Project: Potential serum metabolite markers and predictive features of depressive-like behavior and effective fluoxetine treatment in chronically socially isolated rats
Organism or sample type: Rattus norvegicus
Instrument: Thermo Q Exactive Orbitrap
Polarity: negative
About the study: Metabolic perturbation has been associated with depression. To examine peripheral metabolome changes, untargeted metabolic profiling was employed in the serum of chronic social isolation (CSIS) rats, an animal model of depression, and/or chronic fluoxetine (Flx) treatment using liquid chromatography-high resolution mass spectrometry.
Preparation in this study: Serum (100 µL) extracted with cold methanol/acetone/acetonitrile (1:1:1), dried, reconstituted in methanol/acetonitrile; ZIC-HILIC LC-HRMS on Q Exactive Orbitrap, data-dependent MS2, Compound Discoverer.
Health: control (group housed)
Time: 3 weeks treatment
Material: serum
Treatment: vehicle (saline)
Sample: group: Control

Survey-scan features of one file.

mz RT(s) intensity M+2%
239.0776 482 1.8e5 -
306.0579 482 1.6e5 -
310.1145 482 1.4e5 -
230.9970 482 1.0e5 -
160.8979 482 7.0e4 -
89.0156 482 5.1e4 -
187.9426 482 4.2e4 -
138.0208 482 3.9e4 -
268.9972 482 3.8e4 -
151.0411 482 3.2e4 -
193.0724 482 3.0e4 -
100.0413 482 2.9e4 -
134.8959 482 2.8e4 -
265.1479 482 2.7e4 -
194.0828 482 2.3e4 -
138.8613 482 2.3e4 -
142.0520 482 2.1e4 -
211.0365 482 2.0e4 -
137.9878 482 2.0e4 -
229.9526 482 1.9e4 -
469.7816 482 1.8e4 -
69.0094 482 1.5e4 -
212.0420 482 1.4e4 -
149.0254 482 1.2e4 -
450.2626 485 4.9e5 -
145.0154 485 3.5e5 -
595.2890 485 3.0e5 -
134.8665 485 3.0e5 -
231.9319 485 2.8e5 -
220.0831 485 1.8e5 -
447.0602 485 1.2e5 -
136.8644 485 1.2e5 -
585.3046 485 1.1e5 -
255.2326 485 1.1e5 -
89.0474 485 7.9e4 -
161.0101 485 7.5e4 -
173.0099 485 6.5e4 -
520.2656 485 5.5e4 -
152.9873 485 5.4e4 -
261.1277 485 5.3e4 -
474.2623 485 5.2e4 -
138.0320 485 5.1e4 -
285.0827 485 3.3e4 -
430.0315 485 3.2e4 -
146.0470 485 2.7e4 -
110.0261 485 2.7e4 -
157.0154 485 2.5e4 -
232.9320 485 2.3e4 -
205.0358 485 1.9e4 -
111.0102 485 1.9e4 -
82.0303 485 1.8e4 -
161.0229 485 1.8e4 -
361.1504 485 1.7e4 -
121.0057 485 1.6e4 -
99.0462 485 1.5e4 -
311.1684 485 1.3e4 -
325.1844 485 1.2e4 -
132.0314 485 1.0e4 -
464.3144 488 4.0e5 -
129.0570 488 2.9e5 -
242.0521 488 2.6e5 -
75.0090 488 2.3e5 -
217.0302 488 2.0e5 -
71.0139 488 1.2e5 -
310.0965 488 7.5e4 -
146.9397 488 7.5e4 -
157.8730 488 5.8e4 -
635.2837 488 5.1e4 -
157.0127 488 4.0e4 -
188.9500 488 2.9e4 -
364.1071 488 2.0e4 -
204.0306 492 2.7e4 -
234.0810 492 1.8e4 -
146.9245 492 1.5e4 -
195.0516 495 8.6e4 -
329.0877 495 5.5e4 -
838.5970 495 4.0e4 -
192.9294 495 3.1e4 -
238.0393 499 2.1e5 -
75.0089 499 2.0e5 -
190.9293 499 1.5e5 -
870.5863 499 1.2e5 22
812.5816 499 1.2e5 -
171.9479 499 5.4e4 -
330.1306 499 5.4e4 -
868.5711 499 5.3e4 -
324.0725 499 2.5e4 -
144.9605 499 1.3e4 -
800.5453 502 2.5e5 -
244.1092 502 2.2e5 -
816.5765 502 2.0e5 -
89.2882 502 1.8e5 -
842.5559 502 1.4e5 -
742.5363 502 4.5e4 -
60.4762 502 2.6e4 -
125.9302 502 1.5e4 -
147.0463 505 4.3e5 -
184.0753 505 2.6e5 -
774.5300 505 2.1e5 -
788.5458 505 2.0e5 -
